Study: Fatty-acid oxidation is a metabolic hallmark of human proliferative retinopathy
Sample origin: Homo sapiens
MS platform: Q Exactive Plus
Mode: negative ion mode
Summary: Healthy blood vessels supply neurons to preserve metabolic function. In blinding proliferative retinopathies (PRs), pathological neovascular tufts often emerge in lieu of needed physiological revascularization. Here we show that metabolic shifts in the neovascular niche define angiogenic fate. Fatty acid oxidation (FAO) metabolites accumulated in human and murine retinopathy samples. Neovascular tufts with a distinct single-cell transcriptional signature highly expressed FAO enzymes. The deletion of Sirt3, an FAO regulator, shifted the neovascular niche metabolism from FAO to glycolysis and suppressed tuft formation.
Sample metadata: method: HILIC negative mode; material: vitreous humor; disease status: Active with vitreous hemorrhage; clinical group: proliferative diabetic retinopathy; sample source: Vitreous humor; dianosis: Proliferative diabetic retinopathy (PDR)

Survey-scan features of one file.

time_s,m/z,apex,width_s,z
577,129.019,1.3e6,4,-
577,85.029,5.4e5,6,-
577,172.950,4.6e5,10,-
578,212.065,3.5e5,17,-
579,108.996,5.6e5,3,-
579,142.020,2.4e5,4,-
579,174.013,2.3e5,7,-
579,191.013,6.0e5,3,-
579,87.009,9.4e5,3,-
580,89.024,1.3e6,3,-
580,108.996,5.4e5,7,-
581,115.004,3.3e5,62,-
582,191.013,1.7e5,1,-
584,117.019,4.8e5,12,-
586,172.951,4.3e5,6,-
586,89.024,1.4e6,4,-
586,85.029,4.1e5,2,-
586,143.743,1.4e5,200,-
587,116.929,5.0e5,2,-
587,108.996,4.5e5,8,-
587,77.970,1.4e5,8,-
587,119.017,3.4e5,42,-
587,173.962,1.6e5,10,-
588,85.029,7.8e5,2,-
588,142.020,1.9e5,1,-
589,85.029,1.2e6,1,-
590,116.929,5.1e5,8,-
590,212.066,2.3e5,13,-
591,76.970,1.7e6,4,-
591,111.009,1.3e6,2,-
591,212.066,2.4e5,7,-
592,117.019,3.2e5,37,-
592,173.961,1.4e5,4,-
592,89.024,1.4e6,2,-
592,174.013,7.1e5,6,1
593,130.023,5.4e5,6,1
593,105.019,3.8e5,2,-
595,121.030,2.4e5,41,-
595,105.019,4.3e5,2,-
595,76.970,1.4e6,2,-
595,172.952,4.1e5,1,-
596,172.966,4.5e5,187,-
597,142.020,2.0e5,3,-
597,266.046,2.1e5,11,-
598,129.019,1.3e6,2,-
598,142.020,1.6e5,2,-
599,116.929,5.1e5,5,-
599,172.951,3.7e5,3,-
600,105.019,4.7e5,3,-
600,76.970,1.6e6,2,-
600,212.086,2.1e5,42,-
601,172.951,4.0e5,6,-
601,142.020,1.9e5,3,-
602,142.020,1.9e5,2,-
603,212.067,1.7e5,5,-
603,105.019,4.4e5,7,-
603,76.970,1.8e6,6,-
603,172.951,4.7e5,6,-
603,173.962,1.4e5,3,1
603,155.947,9.4e5,64,-
603,218.006,1.9e5,337,1
604,172.968,2.1e5,38,-
604,133.014,1.4e5,7,-
605,142.020,1.9e5,2,-
607,103.004,1.4e5,20,-
608,172.951,4.7e5,6,-
608,76.970,1.6e6,2,-
608,89.024,1.6e6,7,-
609,108.996,2.8e5,4,-
610,172.951,4.4e5,9,-
610,105.019,4.2e5,4,-
610,172.964,3.9e5,17,-
611,156.952,1.3e5,105,-
612,76.970,1.6e6,4,-
612,89.024,1.5e6,2,-
612,95.980,4.6e5,21,-
613,108.996,2.7e5,35,-
613,105.019,3.8e5,2,-
613,212.067,1.8e5,5,-
615,89.024,1.5e6,1,-
615,76.970,1.5e6,2,-
615,116.929,4.8e5,6,-
616,76.970,1.6e6,2,-
616,142.020,2.0e5,52,-
616,172.952,3.8e5,2,-
617,89.024,1.5e6,2,-
617,172.951,4.3e5,9,-
617,214.969,2.4e5,314,-
618,89.024,1.5e6,1,-
618,76.970,1.7e6,2,-
620,89.024,1.6e6,3,-
620,105.019,3.5e5,45,-
621,76.970,1.6e6,4,-
621,212.067,1.5e5,2,-
621,95.980,4.4e5,7,-
621,243.034,1.6e5,3,-
622,89.024,1.5e6,5,-
624,172.950,4.1e5,6,-
625,173.961,1.8e5,25,-
625,76.970,1.6e6,4,-
625,116.929,4.8e5,22,-
626,212.067,1.9e5,6,-
627,76.970,1.5e6,2,-
628,156.944,6.2e5,325,-
629,76.970,1.7e6,3,-
629,174.962,9.3e5,415,-
630,89.024,1.4e6,4,-
631,76.970,1.6e6,1,-
631,121.030,2.1e5,36,-
632,328.047,8.3e5,6,1
632,172.951,4.2e5,6,-
632,141.525,1.4e5,6,-
633,76.970,1.7e6,2,-
633,325.019,1.4e5,100,-
633,95.980,4.9e5,20,-
633,89.024,1.3e6,1,-
634,172.951,4.3e5,4,-
634,212.065,2.0e5,23,-
634,76.970,1.5e6,3,-
635,172.951,3.5e5,4,-
636,89.024,1.4e6,3,-
637,76.970,1.6e6,2,-
638,116.072,1.6e5,23,-
638,89.024,1.4e6,4,-
638,172.951,4.3e5,6,-
639,155.947,9.1e5,30,-
639,172.950,4.3e5,6,-
639,136.991,4.1e5,81,-
639,212.065,1.8e5,5,-
640,344.050,6.3e5,7,1
640,76.970,1.7e6,4,-
640,299.056,1.5e5,6,-
641,172.952,3.8e5,4,-
642,212.086,1.9e5,51,-
643,89.024,1.3e6,2,-
643,172.964,4.0e5,24,-
643,175.954,2.4e5,320,-
644,328.047,5.9e5,7,1
646,521.072,1.5e5,9,1
646,76.970,1.6e6,2,-
646,212.064,1.8e5,6,-
647,89.024,1.3e6,2,-
647,173.962,1.4e5,2,-
648,95.980,4.6e5,16,-
648,172.950,4.4e5,7,-
649,89.024,1.4e6,3,-
650,116.929,4.1e5,64,-
651,212.065,1.5e5,4,-
652,89.024,1.3e6,1,-
653,89.024,1.2e6,2,-
653,76.970,1.6e6,3,-
653,172.951,4.1e5,7,-
655,320.063,2.8e5,6,-
656,302.052,1.7e5,5,1
657,89.024,1.3e6,9,-
658,76.970,1.6e6,2,-
658,172.951,3.9e5,8,-
659,76.970,1.7e6,3,-
660,234.976,2.2e5,326,-
660,88.988,1.4e5,52,-
663,76.970,1.6e6,1,-
664,155.947,8.6e5,9,-
664,89.024,1.3e6,2,-
665,95.980,5.2e5,22,-
666,89.024,1.2e6,3,-
666,172.951,4.1e5,9,-
666,212.065,1.7e5,18,-
667,232.934,1.4e5,40,-
668,172.951,4.1e5,8,-
668,212.065,1.7e5,5,-
669,89.024,1.3e6,3,-
672,115.004,1.8e5,51,-
673,172.951,3.9e5,9,-
674,76.970,1.6e6,1,-
674,234.929,3.0e5,256,-
675,120.022,1.6e5,4,-
675,89.024,1.1e6,3,-
676,172.950,4.4e5,6,-
676,212.065,1.7e5,8,-
678,235.921,1.9e5,221,1
679,89.024,1.2e6,3,-
679,76.970,1.7e6,3,-
679,212.065,1.6e5,12,-
680,89.024,9.7e5,1,-
680,234.922,1.7e6,264,-
680,120.022,1.6e5,5,-
680,155.947,9.2e5,17,-
681,136.991,3.9e5,72,-
683,76.970,1.6e6,2,-
683,172.951,4.7e5,7,-
685,172.950,4.7e5,8,-
685,212.065,1.8e5,11,-
687,172.966,4.4e5,217,-
688,76.970,1.6e6,3,-
688,89.024,1.2e6,4,-
689,172.951,4.8e5,6,-
689,172.951,4.1e5,6,-
690,243.368,1.5e5,3,-
691,89.024,1.1e6,2,-
693,76.970,1.6e6,5,-
693,89.024,1.1e6,2,-
694,89.024,1.0e6,2,1
695,89.024,1.0e6,1,-
696,172.952,4.5e5,7,-
696,212.066,1.7e5,5,-
697,76.970,1.5e6,2,-
698,295.888,1.5e5,107,-
699,76.970,1.5e6,2,-
699,89.024,1.1e6,6,-
700,120.022,1.8e5,49,-
700,212.066,1.6e5,2,-
703,76.970,1.6e6,4,-
703,89.024,1.1e6,2,-
703,294.889,8.9e5,204,-
703,372.866,5.6e5,167,-
703,95.980,5.2e5,16,-
703,172.950,4.0e5,15,-
703,172.952,4.0e5,5,-
703,172.968,2.0e5,80,-
703,210.932,2.0e5,166,-
703,293.891,1.2e6,210,-
703,212.065,1.6e5,22,-
703,212.067,1.4e5,5,-
703,335.902,1.3e5,95,-
706,293.945,3.7e5,257,-
707,76.970,1.4e6,2,-
707,172.952,3.4e5,2,-
708,76.970,1.5e6,3,-
709,95.980,4.6e5,3,-
710,165.051,4.9e5,10,-
710,89.024,1.1e6,3,-
710,420.092,5.4e5,10,-
710,172.950,4.0e5,6,-
710,432.833,2.1e5,147,-
710,187.548,2.0e5,7,-
711,209.041,8.3e5,11,2
711,187.046,6.5e5,11,-
711,172.951,3.4e5,3,-
712,89.024,1.1e6,3,-
713,172.950,3.9e5,5,-
714,89.025,8.8e5,2,-
715,353.858,1.7e5,72,-
715,76.970,1.5e6,3,-
716,95.980,4.9e5,19,-
716,172.952,3.7e5,3,-
716,212.065,1.5e5,8,-
716,288.909,1.3e5,92,-
719,76.970,1.6e6,3,-
719,116.929,3.5e5,79,-
719,294.943,2.8e5,239,-
720,88.988,1.4e5,40,-
721,89.024,1.1e6,4,-
721,172.951,4.3e5,10,-
721,76.970,1.5e6,2,-
721,136.991,3.7e5,13,-
721,212.065,1.6e5,17,-
722,89.024,9.8e5,2,-
722,172.950,3.8e5,10,-
723,172.952,3.4e5,3,-
724,76.970,1.6e6,2,-
724,390.965,2.4e5,160,-
725,172.952,3.7e5,1,-
725,336.899,4.7e5,171,-
726,89.024,1.1e6,4,-
726,76.970,1.5e6,5,-
727,311.902,1.2e6,195,-
727,312.899,8.9e5,193,-
727,286.912,3.0e5,154,-
727,412.825,2.6e5,150,-
727,352.858,5.7e5,168,-
728,89.024,9.5e5,2,-
730,172.951,3.6e5,7,-
732,136.991,3.7e5,4,-
732,76.970,1.5e6,3,-
732,172.952,3.4e5,2,-
732,173.961,1.6e5,15,-
734,76.970,1.5e6,2,-
734,89.024,1.1e6,3,-
734,212.065,1.4e5,18,-
736,76.970,1.5e6,2,-
737,419.089,1.7e6,16,1
739,89.024,1.1e6,6,-
739,172.950,3.5e5,10,-
739,209.543,2.5e5,13,-
739,550.768,2.1e5,83,-
739,187.548,1.5e5,11,-
740,89.024,1.1e6,1,-
740,165.051,4.3e5,16,-
741,76.970,1.6e6,5,-
741,187.046,6.5e5,14,-
741,89.024,1.1e6,4,-
742,209.041,8.5e5,16,1
743,172.951,3.4e5,8,-
743,212.065,1.4e5,6,-
744,172.951,3.6e5,7,-
745,172.952,3.7e5,2,-
745,173.961,1.4e5,16,-
745,76.970,1.5e6,2,-
746,95.980,4.7e5,15,-
747,430.836,8.7e5,155,-
747,212.065,1.5e5,10,-
748,508.813,3.4e5,153,-
748,172.952,3.3e5,3,-
748,490.802,2.5e5,152,-
748,448.846,2.3e5,152,-
748,76.970,1.2e6,2,-
750,89.024,1.1e6,10,-
750,431.836,2.9e5,139,-
752,76.970,1.5e6,5,-
752,120.022,1.6e5,5,-
754,120.022,2.5e5,2,-
755,76.970,1.5e6,4,-
755,212.065,1.4e5,21,-
756,120.022,7.4e5,2,-
756,371.869,8.1e5,167,-
756,142.017,5.7e5,2,-
757,208.935,4.4e5,248,-
758,142.017,1.3e6,1,-
759,120.523,5.4e5,2,-
759,172.951,3.4e5,16,-
759,172.952,3.2e5,2,-
759,89.024,1.1e6,2,-
760,76.970,1.4e6,2,-
760,95.980,4.5e5,8,-
760,136.991,3.8e5,36,-
763,172.951,2.8e5,3,-
763,212.066,1.5e5,3,-
764,121.025,2.0e5,4,-
764,330.034,7.2e5,8,-
765,196.053,1.6e6,9,-
766,172.951,3.7e5,4,-
766,197.056,2.6e5,7,-
766,142.518,1.5e6,6,-
767,172.950,3.1e5,7,-
768,141.017,1.7e6,2,-
770,509.813,1.4e5,55,-
770,89.024,1.1e6,2,-
770,142.518,6.1e5,3,-
770,165.051,1.7e5,6,-
772,88.988,1.3e5,11,-
773,142.017,1.4e6,1,-
773,172.952,3.4e5,5,-
773,172.951,3.4e5,11,-
774,142.017,9.6e5,2,-
776,76.970,1.4e6,3,-
776,212.065,1.4e5,7,-
776,89.024,1.1e6,3,-
779,172.950,3.8e5,11,-
779,76.970,1.2e6,3,-
780,89.024,1.1e6,3,-
780,136.991,3.8e5,12,-
780,116.072,1.5e5,31,-
780,313.898,1.4e5,57,-
782,76.970,1.3e6,3,-
782,89.024,1.1e6,1,-
783,76.970,1.3e6,4,-
786,89.024,1.1e6,4,1
787,76.970,1.3e6,4,-
787,142.017,3.4e5,1,-
787,172.950,3.7e5,3,-
789,172.950,3.7e5,10,-
789,391.909,1.9e5,112,-
789,89.024,1.1e6,5,-
790,76.970,1.2e6,2,-
791,120.022,4.7e5,2,-
792,76.970,1.2e6,1,-
792,237.030,1.6e5,8,-
793,76.970,1.3e6,2,-
793,120.022,4.3e5,6,-
795,89.024,1.1e6,2,-
797,172.952,3.1e5,3,-
797,172.951,3.9e5,16,-
797,136.991,3.6e5,12,-
799,120.022,3.9e5,2,-
801,89.024,1.2e6,6,-
801,76.970,1.4e6,5,-
801,120.022,4.0e5,1,-
802,75.009,1.4e5,1,-
802,172.951,3.6e5,11,-
802,141.017,1.7e6,9,-
804,120.022,3.7e5,3,-
807,76.970,1.4e6,3,-
807,89.024,1.1e6,2,-
808,120.022,3.4e5,8,-
809,76.970,1.2e6,2,-
811,172.951,3.5e5,8,-
811,89.024,1.1e6,3,1
813,76.970,1.4e6,6,-
814,89.024,1.0e6,1,-
816,141.017,1.7e6,2,-
816,89.024,1.2e6,3,-
817,141.017,1.6e6,1,-
818,76.970,1.3e6,2,-
818,120.022,2.9e5,7,-
819,89.024,1.2e6,2,-
820,172.951,4.0e5,9,-
822,89.024,1.2e6,2,-
822,76.970,1.3e6,2,-
822,141.017,1.6e6,2,-
822,89.024,1.1e6,1,-
